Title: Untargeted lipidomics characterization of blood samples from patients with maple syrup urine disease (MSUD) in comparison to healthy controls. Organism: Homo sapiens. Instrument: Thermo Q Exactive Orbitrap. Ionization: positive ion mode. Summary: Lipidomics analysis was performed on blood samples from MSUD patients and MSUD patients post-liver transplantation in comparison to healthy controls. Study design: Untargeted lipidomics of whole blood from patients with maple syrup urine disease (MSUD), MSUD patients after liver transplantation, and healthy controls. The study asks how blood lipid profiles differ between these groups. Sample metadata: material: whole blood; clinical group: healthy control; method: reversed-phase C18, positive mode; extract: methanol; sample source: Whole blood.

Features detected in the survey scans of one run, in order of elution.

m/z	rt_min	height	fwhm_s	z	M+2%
672.4214	1.72	9.7e4	16	-	-
678.4333	1.72	8.1e4	6	1	-
402.3042	1.72	6.4e4	8	-	-
708.4920	1.72	5.2e4	5	-	-
255.2319	1.72	2.7e4	17	-	-
341.3051	1.74	2.8e5	8	-	-
676.4173	1.74	2.3e5	4	-	-
1105.6118	1.74	2.2e5	5	1	-
588.3656	1.74	2.1e5	5	-	-
399.3258	1.74	2.0e5	8	1	-
540.4471	1.74	1.7e5	9	-	-
718.4285	1.74	1.3e5	5	-	-
890.5013	1.74	1.2e5	14	1	-
277.1757	1.74	9.8e4	110	-	-
844.4964	1.74	9.3e4	17	-	-
634.4459	1.74	7.0e4	9	-	-
662.4034	1.74	6.3e4	14	-	-
686.4393	1.74	6.0e4	10	-	-
630.3753	1.74	6.0e4	6	-	-
934.5286	1.74	4.7e4	26	-	-
1123.6128	1.74	4.6e4	6	-	-
447.3469	1.74	3.8e4	45	-	-
171.1381	1.74	3.7e4	19	-	-
269.2112	1.74	3.5e4	83	-	-
240.2322	1.74	3.0e4	36	-	-
900.5232	1.77	3.9e5	19	-	-
678.4702	1.77	3.9e5	5	-	-
676.4543	1.77	2.1e5	10	1	-
496.4206	1.77	1.6e5	9	1	-
918.5330	1.77	1.6e5	22	1	-
920.5489	1.77	1.5e5	10	1	22
720.4443	1.77	1.5e5	8	-	-
698.5205	1.77	1.5e5	12	1	-
644.3907	1.77	1.1e5	4	-	-
420.3322	1.77	1.0e5	19	-	-
747.5640	1.77	9.7e4	8	-	-
856.4964	1.77	8.0e4	25	1	-
739.5456	1.77	7.1e4	8	1	-
984.5643	1.77	5.9e4	6	-	-
908.5099	1.77	5.7e4	13	-	-
872.4918	1.77	5.7e4	16	-	-
880.5447	1.77	5.1e4	14	-	-
763.4942	1.77	4.0e4	8	-	-
504.3060	1.79	3.6e5	5	-	-
590.3812	1.79	1.8e5	8	1	-
257.2668	1.79	1.3e5	24	-	-
452.3945	1.79	1.3e5	14	1	-
634.4088	1.79	1.1e5	13	1	-
818.4810	1.79	7.2e4	10	-	-
592.3976	1.81	2.8e5	8	-	-
968.5710	1.81	2.3e5	8	1	-
408.3685	1.81	9.4e4	14	-	-
646.4076	1.81	6.7e4	10	-	-
593.4776	1.81	3.9e4	12	-	-
732.4436	1.81	3.1e4	8	-	-
898.5072	1.83	1.5e5	17	1	-
653.5462	1.83	1.4e5	9	-	-
718.4642	1.83	1.2e5	10	-	-
951.5415	1.83	8.6e4	6	-	-
864.6055	1.83	8.1e4	15	1	-
693.4539	1.83	3.7e4	6	-	-
508.3402	1.85	3.8e5	5	1	-
868.5330	1.85	3.1e5	8	1	-
802.4862	1.85	3.0e5	15	1	-
612.5201	1.85	2.2e5	9	1	-
820.4967	1.85	2.0e5	10	1	15
617.4753	1.85	1.6e5	6	1	-
595.4933	1.85	1.5e5	8	1	-
822.5487	1.85	1.5e5	5	-	-
604.3971	1.85	9.3e4	9	-	-
354.3366	1.85	8.7e4	5	-	-
412.3900	1.85	8.5e4	5	-	-
762.4918	1.85	8.3e4	19	-	-
720.4805	1.85	8.2e4	17	1	-
734.4962	1.85	7.8e4	5	-	-
890.5369	1.85	7.5e4	8	-	-
297.2902	1.85	7.3e4	12	-	-
872.5277	1.85	6.5e4	18	-	-
633.4493	1.85	6.4e4	5	-	-
312.3625	1.85	5.8e4	9	-	-
748.4767	1.85	5.0e4	10	-	-
674.4387	1.85	4.8e4	12	-	-
772.4769	1.85	3.1e4	10	-	-
884.5282	1.87	3.7e5	24	-	-
550.3510	1.87	2.9e5	5	-	-
385.3789	1.87	2.5e5	9	1	-
732.4804	1.87	1.4e5	6	-	-
577.4830	1.87	7.9e4	14	1	-
826.4857	1.87	7.4e4	21	-	-
774.4921	1.87	6.0e4	19	-	-
282.2792	1.87	4.9e4	12	-	-
608.3924	1.90	3.6e5	5	-	-
762.5278	1.90	3.6e5	6	1	-
538.3869	1.90	3.6e5	5	-	-
190.1261	1.90	1.6e5	19	-	-
935.5458	1.90	6.0e4	15	-	-
364.3421	1.90	4.5e4	6	-	-
536.4078	1.92	2.3e5	4	-	-
705.4698	1.92	2.3e5	6	1	-
764.5070	1.92	1.3e5	14	1	-
554.1763	1.92	1.2e5	6	-	-
279.2319	1.92	1.1e5	14	-	-
648.4233	1.92	8.4e4	23	-	-
592.4945	1.92	7.7e4	9	-	-
917.5372	1.92	7.2e4	10	-	-
575.4672	1.92	7.0e4	10	-	-
946.7036	1.92	6.9e4	8	-	-
816.5018	1.92	6.7e4	9	-	-
232.1732	1.92	6.1e4	14	-	-
825.5098	1.92	6.0e4	14	-	-
704.4852	1.92	5.7e4	17	-	-
727.4515	1.92	4.1e4	5	-	-
804.5386	1.94	3.8e5	10	1	-
722.4966	1.94	3.0e5	6	1	-
172.1155	1.94	2.3e5	17	-	-
435.2645	1.94	1.4e5	12	-	-
578.3822	1.94	1.3e5	9	-	-
690.4719	1.94	1.2e5	5	-	-
902.6767	1.94	1.1e5	9	1	-
349.2375	1.94	1.1e5	13	-	-
580.3972	1.94	8.6e4	6	-	-
377.2114	1.94	6.3e4	6	-	-
784.4754	1.94	5.9e4	22	-	-
371.1014	1.94	5.7e4	19	-	-
510.4357	1.94	5.6e4	6	-	-
744.5822	1.94	5.4e4	6	-	-
478.3319	1.94	5.4e4	9	-	-
820.5700	1.94	4.2e4	5	-	-
950.5627	1.94	4.0e4	15	-	-
703.5384	1.96	3.9e5	5	1	-
812.5068	1.96	3.8e5	19	1	-
888.6059	1.96	2.4e5	10	1	-
859.6527	1.96	2.4e5	12	1	28
369.3841	1.96	2.2e5	9	-	-
890.6212	1.96	2.0e5	9	1	-
492.3451	1.96	2.0e5	5	-	-
814.6210	1.96	1.9e5	8	-	-
858.6474	1.96	1.7e5	9	-	-
952.5759	1.96	1.6e5	14	1	-
590.3819	1.96	1.3e5	4	-	-
636.4241	1.96	1.1e5	9	-	-
713.4753	1.96	9.2e4	9	-	-
900.5950	1.96	6.6e4	18	-	-
700.4528	1.96	6.5e4	14	-	-
730.4666	1.96	5.1e4	28	-	-
384.3346	1.96	4.3e4	14	-	-
770.5988	1.98	2.6e5	8	1	-
882.5117	1.98	2.4e5	13	1	-
614.5356	1.98	2.4e5	8	1	-
399.3259	1.98	2.1e5	12	-	-
619.4911	1.98	1.5e5	6	-	-
655.5622	1.98	1.5e5	6	-	-
840.5012	1.98	1.3e5	22	1	-
606.4131	1.98	9.7e4	6	-	-
317.2688	1.98	8.3e4	8	-	-
857.5357	1.98	7.2e4	22	-	-
534.3561	1.98	6.2e4	9	-	-
649.4268	1.98	3.9e4	14	-	-
936.5471	1.98	3.7e4	6	-	-
726.5725	2.00	2.8e5	9	1	-
417.3365	2.00	2.1e5	6	-	-
778.5518	2.00	7.9e4	6	-	-
299.2582	2.00	7.7e4	13	-	-
874.5434	2.00	7.4e4	10	-	-
706.5018	2.02	1.5e5	6	-	-
838.5205	2.02	1.4e5	20	-	-
597.5091	2.02	8.0e4	9	-	-
281.2476	2.02	7.6e4	12	-	-
756.4826	2.02	6.9e4	18	-	-
612.5025	2.02	5.5e4	5	-	-
895.5514	2.02	5.4e4	9	-	-
263.2370	2.02	4.5e4	10	-	-
149.0599	2.02	2.9e4	14	-	-
682.5465	2.05	3.8e5	8	1	-
868.5356	2.05	3.8e5	10	1	-
654.3319	2.05	1.8e5	5	-	-
848.5274	2.05	1.7e5	9	1	-
898.5797	2.05	1.2e5	15	1	-
328.3211	2.05	1.2e5	5	-	-
618.4129	2.05	9.1e4	8	-	-
744.4809	2.05	8.6e4	13	-	-
568.4780	2.05	8.0e4	5	-	-
401.2086	2.05	7.7e4	8	-	-
385.2348	2.05	7.5e4	10	-	-
450.3582	2.05	5.3e4	5	-	-
638.5202	2.07	4.0e5	8	1	-
852.5376	2.07	4.0e5	12	1	-
552.3671	2.07	2.9e5	6	1	-
896.5627	2.07	1.6e5	6	1	-
784.5120	2.07	1.0e5	15	1	-
857.6347	2.07	9.7e4	14	-	-
768.4805	2.07	8.7e4	23	-	-
892.6353	2.07	6.7e4	9	-	-
782.4960	2.07	6.6e4	9	-	-
334.3106	2.07	5.5e4	5	-	-
792.4842	2.07	4.0e4	9	-	-
152.1071	2.07	3.5e4	17	-	-
914.6202	2.07	3.3e4	10	-	-
818.5166	2.09	3.8e5	6	1	-
594.4933	2.09	3.7e5	8	1	-
840.5373	2.09	3.0e5	17	1	-
1405.7285	2.09	2.8e5	8	1	48
866.5152	2.09	2.0e5	8	1	-
794.4961	2.09	1.8e5	17	1	-
810.4900	2.09	1.7e5	17	1	-
936.5831	2.09	1.4e5	6	1	-
824.5062	2.09	1.4e5	15	-	-
197.6372	2.09	1.1e5	6	-	-
734.5014	2.09	1.0e5	8	-	-
877.6644	2.09	9.0e4	5	-	-
902.6110	2.09	7.4e4	6	-	-
919.5515	2.09	7.1e4	6	-	-
752.4853	2.09	6.8e4	22	-	-
480.4258	2.09	6.3e4	6	-	-
894.5441	2.09	5.4e4	9	-	-
229.1435	2.09	4.7e4	8	-	-
211.1330	2.09	3.8e4	104	-	-
815.6244	2.11	3.3e5	8	1	-
715.4909	2.11	2.9e5	5	-	-
671.4646	2.11	2.2e5	5	-	-
885.5316	2.11	2.2e5	24	-	-
858.5485	2.11	2.0e5	23	1	-
808.5110	2.11	1.5e5	8	1	-
340.3937	2.11	9.5e4	10	-	-
327.0081	2.11	8.4e4	107	-	-
800.5068	2.11	7.9e4	14	1	-
836.5038	2.11	7.4e4	15	-	-
325.3213	2.11	4.8e4	6	-	-
506.4416	2.13	3.4e5	8	1	-
687.4595	2.13	2.7e5	6	1	-
860.5630	2.13	1.9e5	8	1	-
409.1833	2.13	1.2e5	6	-	-
839.5243	2.13	8.8e4	18	-	-
634.4434	2.13	8.4e4	8	-	-
776.5066	2.13	8.0e4	13	-	-
213.1486	2.13	4.6e4	27	-	-
571.3972	2.13	4.3e4	5	-	-
399.2509	2.13	4.0e4	25	-	-
228.2323	2.13	3.5e4	17	-	-
195.1381	2.13	3.2e4	13	-	-
745.5845	2.15	3.3e5	6	1	-
310.3103	2.15	2.6e5	5	-	-
690.4747	2.15	1.8e5	14	-	-
882.5832	2.15	1.7e5	14	1	-
628.1949	2.15	1.4e5	4	-	-
854.5216	2.15	1.3e5	5	1	-
377.2687	2.15	7.3e4	6	-	-
172.1332	2.15	3.6e4	8	-	-
1016.5105	2.17	3.4e5	5	1	-
462.4155	2.17	2.5e5	9	1	-
813.6085	2.17	1.2e5	6	-	-
884.5988	2.17	9.9e4	19	1	-
886.6163	2.17	9.8e4	15	1	-
329.0052	2.17	7.4e4	104	-	-
1403.7174	2.17	7.1e4	6	-	-
467.3712	2.17	6.4e4	5	-	-
736.4907	2.17	4.9e4	17	-	-
836.5416	2.19	3.6e5	11	1	-
872.6106	2.19	3.0e5	9	1	-
770.5326	2.19	2.9e5	9	1	-
829.6420	2.19	1.6e5	6	1	-
758.4966	2.19	1.3e5	19	-	-
762.5264	2.19	7.8e4	6	-	-
713.4740	2.19	7.6e4	6	-	-
817.6409	2.19	6.9e4	19	-	-
918.6515	2.19	6.3e4	5	-	-
592.3967	2.19	5.6e4	8	-	-
213.1597	2.19	3.3e4	8	-	-
418.3888	2.22	1.8e5	8	-	-
850.5223	2.22	1.7e5	8	1	-
575.5037	2.22	1.6e5	5	1	-
880.5685	2.22	1.4e5	17	1	-
690.5062	2.22	1.3e5	5	-	-
901.5429	2.22	1.3e5	5	-	-
673.4814	2.22	1.1e5	5	-	-
916.6362	2.22	7.3e4	14	-	-
714.4728	2.22	6.9e4	24	-	-
761.5150	2.22	6.3e4	23	-	-
245.1860	2.22	4.6e4	117	-	-
601.5194	2.22	4.5e4	6	-	-
748.5475	2.24	3.3e5	8	1	-
415.3571	2.24	2.0e5	5	-	-
778.5008	2.24	1.3e5	17	1	-
309.2272	2.24	8.0e4	103	-	-
888.6313	2.24	4.6e4	13	-	-
264.1449	2.24	4.4e4	66	-	-
255.2318	2.24	4.0e4	27	-	-
304.2998	2.24	3.3e4	6	-	-
689.4748	2.26	3.5e5	8	-	-
436.3421	2.26	3.1e5	5	-	-
450.3578	2.26	3.0e5	6	1	-
824.5420	2.26	2.7e5	18	1	-
251.1278	2.26	2.3e5	6	-	-
820.5164	2.26	2.2e5	5	1	78
454.2928	2.26	1.9e5	6	-	-
865.6402	2.26	1.8e5	8	-	-
698.4755	2.26	1.5e5	9	-	-
476.3740	2.26	1.3e5	5	-	-
742.5011	2.26	1.1e5	23	-	-
261.1485	2.26	1.0e5	5	-	-
139.0390	2.26	8.3e4	5	-	-
374.3629	2.26	7.6e4	5	-	-
768.5169	2.26	7.4e4	14	-	-
190.0499	2.26	6.0e4	5	-	-
728.4854	2.26	5.6e4	22	-	-
357.3362	2.26	5.3e4	6	-	-
618.1829	2.26	4.7e4	25	-	-
778.6190	2.28	3.5e5	4	1	-
430.3892	2.28	2.6e5	9	1	-
856.5421	2.28	2.2e5	8	-	-
463.3780	2.28	1.5e5	5	-	-
1433.7576	2.28	8.7e4	9	1	-
659.5127	2.28	7.8e4	11	-	-
704.4860	2.28	7.1e4	10	-	-
706.5022	2.28	6.9e4	8	-	-
740.4880	2.28	6.3e4	19	-	-
550.3877	2.28	5.2e4	6	-	-
429.3688	2.30	3.9e5	6	1	-
636.4598	2.30	3.2e5	5	-	-
301.2372	2.30	3.2e5	5	-	-
444.4047	2.30	2.5e5	5	-	-
763.6051	2.30	2.2e5	4	-	-
715.4895	2.30	2.0e5	5	1	32
472.4359	2.30	1.7e5	5	-	-
416.3731	2.30	1.6e5	8	-	-
231.1591	2.30	1.4e5	8	-	-
552.4832	2.30	1.1e5	5	-	-
147.0652	2.30	9.5e4	5	-	-
189.1122	2.30	8.1e4	5	-	-
724.4910	2.30	8.0e4	10	-	-
820.5487	2.32	2.3e5	9	1	-
866.5889	2.32	1.9e5	10	1	-
763.5664	2.32	8.2e4	11	-	-
718.5030	2.32	6.7e4	10	-	-
822.5625	2.34	3.9e5	19	1	-
875.6300	2.34	1.6e5	8	-	-
900.6416	2.34	1.6e5	5	-	-
762.5050	2.34	1.2e5	11	1	-
868.6048	2.34	1.2e5	11	1	-
857.6184	2.34	8.4e4	8	-	-
682.4799	2.34	7.3e4	11	-	-
823.5312	2.34	6.7e4	25	-	-
867.6552	2.34	6.2e4	10	-	-
743.5055	2.34	5.1e4	19	-	-
405.2998	2.36	3.6e5	8	1	-
984.5563	2.36	3.1e5	5	1	-
771.6014	2.36	2.4e5	9	1	-
846.6745	2.36	2.3e5	13	1	-
773.6122	2.36	1.5e5	6	-	-
312.3259	2.36	1.5e5	5	-	-
864.5730	2.36	1.2e5	11	1	-
1387.7197	2.36	1.2e5	6	-	-
464.4316	2.36	1.1e5	5	-	-
870.6215	2.36	1.0e5	11	1	-
603.5350	2.36	6.4e4	5	-	-
520.5092	2.36	4.5e4	8	-	-
195.1379	2.36	4.2e4	18	-	-
592.4702	2.38	3.9e5	4	-	-
396.3948	2.38	2.8e5	8	-	-
808.5113	2.38	2.4e5	6	1	-
167.1543	2.38	1.6e5	79	-	-
226.2165	2.38	7.3e4	42	-	-
806.5302	2.38	6.8e4	10	-	-
240.2322	2.38	4.9e4	6	-	-
355.2830	2.38	3.9e4	19	-	-
181.1699	2.38	3.6e4	10	-	-
152.1070	2.38	3.1e4	13	-	-
402.3578	2.38	3.0e4	10	-	-
764.5209	2.41	2.9e5	11	1	-
797.6149	2.41	1.3e5	5	-	-
269.1858	2.41	6.7e4	78	-	-
151.0966	2.41	3.9e4	22	-	-
178.1227	2.41	3.2e4	10	-	-
810.5627	2.43	2.6e5	10	1	-
823.6309	2.43	1.8e5	4	-	-
808.5481	2.43	1.6e5	17	1	-
726.5061	2.43	1.3e5	14	-	-
745.5213	2.43	1.0e5	14	-	-
693.5517	2.43	9.4e4	6	-	-
239.1489	2.43	6.9e4	77	-	-
230.2479	2.43	3.9e4	8	-	-
261.1807	2.43	3.8e4	10	-	-
738.5062	2.45	4.0e5	10	-	-
691.5383	2.45	3.8e5	8	-	-
506.4208	2.45	3.8e5	8	1	-
457.2715	2.45	3.8e5	8	1	-
859.5318	2.45	2.6e5	4	-	-
538.4830	2.45	2.5e5	4	-	-
722.5101	2.45	2.3e5	5	-	-
699.5435	2.45	1.8e5	5	-	-
132.1384	2.45	1.2e5	73	-	-
520.4360	2.45	1.1e5	15	-	-
1389.7333	2.45	9.2e4	14	1	76
275.1642	2.45	7.6e4	5	-	-
256.1842	2.45	6.6e4	77	-	-
228.2322	2.45	3.7e4	17	-	-
464.3167	2.45	3.1e4	12	-	-
784.5843	2.47	3.6e5	9	1	-
835.5315	2.47	3.2e5	5	-	-
869.6745	2.47	2.5e5	5	1	-
